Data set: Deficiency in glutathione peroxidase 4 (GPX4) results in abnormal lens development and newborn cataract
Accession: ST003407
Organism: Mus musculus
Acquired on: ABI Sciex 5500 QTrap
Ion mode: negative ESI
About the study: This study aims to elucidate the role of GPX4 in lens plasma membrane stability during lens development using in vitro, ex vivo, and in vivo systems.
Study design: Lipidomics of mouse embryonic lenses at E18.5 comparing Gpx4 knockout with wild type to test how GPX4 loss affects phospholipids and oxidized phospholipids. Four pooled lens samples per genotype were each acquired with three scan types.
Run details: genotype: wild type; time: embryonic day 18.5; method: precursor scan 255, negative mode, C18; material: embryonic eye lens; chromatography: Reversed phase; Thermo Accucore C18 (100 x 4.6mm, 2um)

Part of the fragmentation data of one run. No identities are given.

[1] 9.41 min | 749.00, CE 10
strong (>30%): 473.01 476.94 544.91 564.92 584.95 648.91 688.92 708.85 728.86 748.90

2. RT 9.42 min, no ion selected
strong (>30%): 323.42 335.00 371.13 406.23 418.00 454.80 511.36 544.57 567.17 636.96

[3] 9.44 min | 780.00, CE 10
strong (>30%): 319.14 376.93 400.95 535.94 551.95 566.01 595.85 699.84 739.89 779.86

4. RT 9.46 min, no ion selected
strong (>30%): 314.88 339.50 358.65 385.22 399.40 637.84 784.60 804.50 909.81
medium (5-30%): 633.18

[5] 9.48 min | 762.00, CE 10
strong (>30%): 497.90 561.52 561.72 577.87 701.92 715.40 721.88 741.89 762.00 762.35

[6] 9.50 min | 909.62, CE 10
strong (>30%): 419.22 909.35
medium (5-30%): 283.25 305.16 307.35 329.17 391.06 525.05 581.19 909.83

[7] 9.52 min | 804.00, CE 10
strong (>30%): 223.06 281.25 407.09 519.88 703.84 744.41 803.96
medium (5-30%): 312.35 493.93 743.92

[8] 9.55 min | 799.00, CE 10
strong (>30%): 510.98 534.91 574.89 594.93 614.91 698.88 718.88 738.86 778.86 798.89

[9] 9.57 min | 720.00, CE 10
strong (>30%): 282.30 368.90 391.95 559.94 599.88 619.96 639.94 660.34 699.88 719.89

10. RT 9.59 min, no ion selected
strong (>30%): 302.86 316.75 338.40 358.91 403.89 579.27 589.40 637.82 778.85 840.00

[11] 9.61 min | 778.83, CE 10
strong (>30%): 255.20 514.89 535.01 574.88 612.88 698.92 718.35 738.85 758.88 778.87

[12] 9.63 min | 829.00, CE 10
strong (>30%): 313.26 315.00 326.90 426.92 500.94 564.89 624.91 642.84 708.80 828.90

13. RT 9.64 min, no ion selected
strong (>30%): 318.76 358.76 441.76 637.57
medium (5-30%): 366.33 426.75 580.25 587.43 651.00 779.76

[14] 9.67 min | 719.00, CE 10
strong (>30%): 474.94 494.92 514.89 534.93 554.85 578.86 618.85 678.92 698.87 718.86

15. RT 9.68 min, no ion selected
strong (>30%): 314.84 339.04 355.00 495.00 536.00 574.10 603.20 657.91 682.71 693.17

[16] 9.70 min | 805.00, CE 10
strong (>30%): 474.90 508.91 516.87 600.94 804.91
medium (5-30%): 335.00 361.08 522.91 533.16 704.81

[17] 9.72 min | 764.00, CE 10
strong (>30%): 366.99 460.16 471.91 477.99 499.94 563.54 663.91 743.88 745.81 763.91

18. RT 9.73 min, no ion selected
strong (>30%): 347.00 359.11 398.82 811.20
medium (5-30%): 313.21 321.88 380.71 580.20 595.88 694.00

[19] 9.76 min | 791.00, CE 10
strong (>30%): 332.99 388.91 478.95 526.91 546.89 626.87 650.93 730.89 790.84 791.08

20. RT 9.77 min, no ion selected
strong (>30%): 301.17 314.76 340.54 358.61 424.69 779.00
medium (5-30%): 385.30 472.69 495.67 661.67

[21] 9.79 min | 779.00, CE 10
strong (>30%): 315.09 478.95 484.91 530.91 534.87 554.90 594.88 614.90 618.89 778.88

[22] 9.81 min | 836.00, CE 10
strong (>30%): 735.90 835.85 836.32
medium (5-30%): 361.98 436.05 551.92 639.88 715.80 731.92 755.85

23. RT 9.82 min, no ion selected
strong (>30%): 358.87 398.59 414.50 510.50 580.66 717.79
medium (5-30%): 389.00 425.60 637.20 912.00

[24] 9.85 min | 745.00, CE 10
strong (>30%): 417.07 498.93 500.86 512.94 520.89 580.93 624.87 644.88 684.89 744.86

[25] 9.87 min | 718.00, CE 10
strong (>30%): 312.29 313.30 637.88 697.88 717.85
medium (5-30%): 341.04 363.04 424.86 557.90 657.90

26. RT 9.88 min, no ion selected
strong (>30%): 358.86 531.76 910.50
medium (5-30%): 339.12 375.40 397.25 475.40 580.05 627.14 791.71

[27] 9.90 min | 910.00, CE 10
strong (>30%): 153.02 171.03 312.22 377.89 494.00 577.89 725.89 829.85 909.86 910.39

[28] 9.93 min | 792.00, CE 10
strong (>30%): 301.95 347.20 565.11 612.00 627.87 643.80 647.91 771.86 791.91
medium (5-30%): 413.99

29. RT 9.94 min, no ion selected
strong (>30%): 338.86 401.24 580.26 718.73
medium (5-30%): 302.75 334.57 379.18 447.80 472.50 805.50

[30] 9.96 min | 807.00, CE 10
strong (>30%): 348.92 365.05 559.00 582.88 602.91 622.94 686.90 806.86
medium (5-30%): 377.05 642.91

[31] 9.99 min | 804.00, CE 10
strong (>30%): 255.21 389.99 411.95 499.98 639.86 695.81 743.88 744.37 783.90 803.82

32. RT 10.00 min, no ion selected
strong (>30%): 303.00 338.96 358.68 579.57 611.21 675.00 778.93 806.00
medium (5-30%): 321.00 405.00

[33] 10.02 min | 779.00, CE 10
strong (>30%): 424.96 486.93 514.91 532.82 534.86 594.83 654.95 658.92 758.88 778.89

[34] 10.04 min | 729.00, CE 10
strong (>30%): 440.91 524.85 544.97 565.08 588.95 608.88 624.86 648.85 708.87 728.90

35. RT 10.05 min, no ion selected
strong (>30%): 358.67 398.76 446.00 778.94
medium (5-30%): 302.00 321.00 342.25 380.00 472.17 805.25

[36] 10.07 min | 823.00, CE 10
strong (>30%): 323.10 518.88 532.96 558.96 610.94 618.91 678.91 682.90 762.86 822.86

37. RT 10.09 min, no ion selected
strong (>30%): 322.73 341.25 358.57 372.00 386.64 397.00 403.83 469.00 609.00 637.69

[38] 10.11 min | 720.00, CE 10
strong (>30%): 282.30 719.90
medium (5-30%): 225.22 284.29 382.10 402.90 535.97 619.97 679.88 699.89

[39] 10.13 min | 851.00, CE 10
strong (>30%): 402.99 546.91 562.93 582.95 646.83 666.90 706.90 810.83 830.83 850.86

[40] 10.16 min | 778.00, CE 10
strong (>30%): 255.20 367.10 391.01 469.92 545.84 561.95 617.95 717.88 737.88 777.90

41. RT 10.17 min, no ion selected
strong (>30%): 318.53 359.05 369.00 404.31 454.25 531.91 709.20 745.40 834.71
medium (5-30%): 778.50

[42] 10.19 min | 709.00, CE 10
strong (>30%): 456.87 500.95 504.91 524.90 564.91 608.88 628.88 648.88 688.87 708.90

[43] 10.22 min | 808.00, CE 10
strong (>30%): 303.32 389.96 510.90 522.09 543.90 583.96 601.96 787.83 807.93 808.35

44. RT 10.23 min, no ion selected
strong (>30%): 302.00 316.00 341.83 358.06 379.80 467.14
medium (5-30%): 322.00 398.00 475.57 553.60

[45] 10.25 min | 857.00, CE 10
strong (>30%): 857.32
medium (5-30%): 305.09 391.17 497.17 532.88 553.16 571.20 628.82 656.85 696.89

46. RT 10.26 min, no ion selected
strong (>30%): 302.20 313.57 343.31 358.17 424.13 470.11 709.03 778.71
medium (5-30%): 417.83 719.60

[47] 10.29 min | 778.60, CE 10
strong (>30%): 255.20 534.94 554.90 574.90 594.90 618.83 718.39 738.92 758.83 778.92

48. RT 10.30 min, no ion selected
strong (>30%): 301.60 323.86 335.67 341.00 358.88 400.67 573.75 583.00 637.60 709.12

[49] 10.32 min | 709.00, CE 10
strong (>30%): 254.23 255.23 390.92 414.85 440.91 504.95 542.89 648.88 688.87 708.91

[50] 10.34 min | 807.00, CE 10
strong (>30%): 807.32
medium (5-30%): 474.94 502.91 540.99 554.90 560.92 582.91 662.92 766.84 806.83

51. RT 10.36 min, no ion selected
strong (>30%): 359.32 399.00 644.75 778.88
medium (5-30%): 378.82 406.00 570.17 659.67 709.56 858.60

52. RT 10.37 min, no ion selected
strong (>30%): 320.64 341.46 359.11 401.00 524.00 730.00
medium (5-30%): 383.50 418.91 437.00 803.86

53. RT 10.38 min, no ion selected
strong (>30%): 321.00 358.78 445.00 492.44
medium (5-30%): 302.71 398.90 404.10 425.12 560.71 791.60

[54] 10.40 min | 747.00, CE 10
strong (>30%): 318.96 458.96 502.90 522.93 542.87 562.92 626.86 686.91 746.86 747.35

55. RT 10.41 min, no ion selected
strong (>30%): 322.50 334.88 341.36 358.88 372.91 378.46 399.24 748.00 836.11 858.29

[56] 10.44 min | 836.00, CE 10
strong (>30%): 836.36
medium (5-30%): 303.24 397.95 532.02 587.96 591.90 671.87 695.85 815.91 835.90

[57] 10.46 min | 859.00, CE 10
strong (>30%): 859.32
medium (5-30%): 298.07 303.23 304.27 307.08 391.17 392.16 556.89 626.85 798.65

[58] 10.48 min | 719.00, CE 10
strong (>30%): 446.95 450.97 470.88 514.89 534.90 574.95 638.89 658.88 659.37 718.86

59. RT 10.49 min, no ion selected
strong (>30%): 352.00 359.00 455.00 492.00 658.67 688.00 719.00 746.88 805.35
medium (5-30%): 362.82

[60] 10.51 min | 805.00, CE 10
strong (>30%): 321.08 386.98 540.94 560.96 584.92 600.97 644.90 764.84 784.82 804.87
